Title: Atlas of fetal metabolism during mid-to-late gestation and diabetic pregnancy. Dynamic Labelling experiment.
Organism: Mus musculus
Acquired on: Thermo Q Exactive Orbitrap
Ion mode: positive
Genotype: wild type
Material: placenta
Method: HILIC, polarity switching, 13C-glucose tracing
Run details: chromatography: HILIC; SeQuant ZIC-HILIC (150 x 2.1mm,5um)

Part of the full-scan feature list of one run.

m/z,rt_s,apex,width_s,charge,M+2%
128.966,1572,6.4e3,109,-,-
855.764,1572,4.5e3,113,-,-
283.102,1572,3.7e3,240,-,-
463.952,1572,3.3e3,30,-,-
837.725,1572,3.2e3,34,-,-
438.377,1572,3.1e3,58,-,-
272.257,1572,2.8e3,37,-,-
181.097,1572,2.4e3,21,-,-
128.948,1575,8.2e4,82,-,-
95.086,1575,7.5e4,41,-,-
183.137,1575,2.5e3,30,-,-
824.763,1579,6.3e3,133,-,-
404.433,1579,4.9e3,55,-,-
323.902,1579,4.4e3,51,-,-
447.345,1579,4.0e3,31,-,-
497.854,1579,3.5e3,41,-,-
99.081,1579,2.9e3,38,-,-
112.118,1582,1.5e4,62,-,-
446.424,1582,4.0e3,127,-,-
112.108,1585,3.1e4,41,-,-
274.897,1585,7.5e3,51,-,-
301.140,1585,4.6e3,264,-,-
699.793,1585,4.5e3,103,-,-
147.080,1585,4.0e3,179,-,-
150.112,1585,3.9e3,34,-,-
531.830,1585,3.7e3,123,-,-
773.754,1589,5.5e3,82,-,-
84.963,1589,4.7e3,72,-,-
213.184,1589,3.3e3,38,-,-
226.107,1589,3.3e3,55,-,-
320.903,1589,2.9e3,27,-,-
542.318,1589,2.8e3,28,-,-
110.097,1592,9.1e3,230,-,-
128.992,1592,5.1e3,127,-,-
837.726,1592,4.7e3,51,-,-
146.925,1592,3.8e3,210,-,-
171.100,1592,3.7e3,51,-,-
637.792,1592,3.4e3,113,-,-
84.963,1592,3.3e3,65,-,-
169.133,1592,2.8e3,41,-,-
90.092,1596,3.8e4,38,-,-
202.216,1596,7.9e3,28,-,-
886.763,1596,5.0e3,27,-,-
406.221,1596,3.8e3,85,-,-
135.080,1596,3.6e3,38,-,-
158.096,1596,3.5e3,41,-,-
73.065,1596,2.9e3,44,-,-
169.979,1596,2.4e3,24,-,-
95.086,1599,7.5e4,17,-,-
215.094,1599,4.3e3,68,-,-
242.157,1599,3.4e3,34,-,-
168.938,1602,6.8e3,126,-,-
425.866,1602,4.2e3,89,-,-
206.024,1602,3.2e3,34,-,-
112.108,1606,2.9e4,48,-,-
393.863,1606,6.0e3,216,-,-
866.724,1606,5.2e3,174,-,-
124.075,1606,4.0e3,27,-,-
91.236,1606,3.3e3,44,-,-
393.442,1606,3.1e3,34,-,-
866.756,1609,6.4e3,147,-,-
304.299,1609,4.8e3,24,-,-
593.804,1609,4.5e3,120,-,-
677.811,1609,4.4e3,34,-,-
593.829,1609,4.0e3,20,-,-
72.045,1609,3.7e3,62,-,-
187.107,1609,3.5e3,17,-,-
707.809,1609,3.3e3,38,-,-
128.969,1613,1.2e4,44,-,-
234.901,1613,5.3e3,98,-,-
678.766,1613,3.7e3,21,-,-
100.039,1613,3.5e3,82,-,-
110.104,1613,2.8e3,27,-,-
101.079,1613,2.6e3,17,-,-
97.076,1616,2.5e3,68,-,-
120.065,1616,2.0e3,27,-,-
129.091,1619,3.7e3,17,-,-
147.080,1619,3.4e3,24,-,-
195.137,1619,3.3e3,31,-,-
463.952,1619,3.1e3,37,-,-
128.974,1623,6.3e3,31,-,-
112.120,1623,5.7e3,137,-,-
623.827,1623,4.6e3,171,-,-
156.138,1623,3.9e3,51,-,-
238.179,1623,2.7e3,30,-,-
572.802,1626,4.2e3,41,-,-
198.112,1626,3.7e3,51,-,-
846.745,1626,3.1e3,41,-,-
124.039,1630,4.6e3,58,-,-
552.389,1630,3.4e3,20,-,-
432.279,1630,3.2e3,31,-,-
370.025,1630,2.1e3,27,-,-
128.948,1633,8.2e4,51,-,-
793.763,1633,5.3e3,209,-,-
404.885,1633,3.5e3,24,-,-
88.040,1633,2.7e3,105,-,-
286.273,1637,2.8e3,30,-,-
125.059,1640,4.0e3,257,-,-
888.737,1643,5.2e3,167,-,-
185.153,1643,3.7e3,27,-,-
73.065,1643,2.6e3,30,-,-
130.159,1647,7.6e4,109,-,-
425.866,1647,4.2e3,27,-,-
855.761,1647,3.4e3,20,-,-
112.108,1650,3.1e4,78,-,-
238.179,1650,3.7e3,24,-,-
344.226,1654,3.1e3,30,-,-
452.319,1654,2.6e3,38,-,-
88.076,1657,8.5e4,23,-,-
593.830,1657,2.6e3,27,-,-
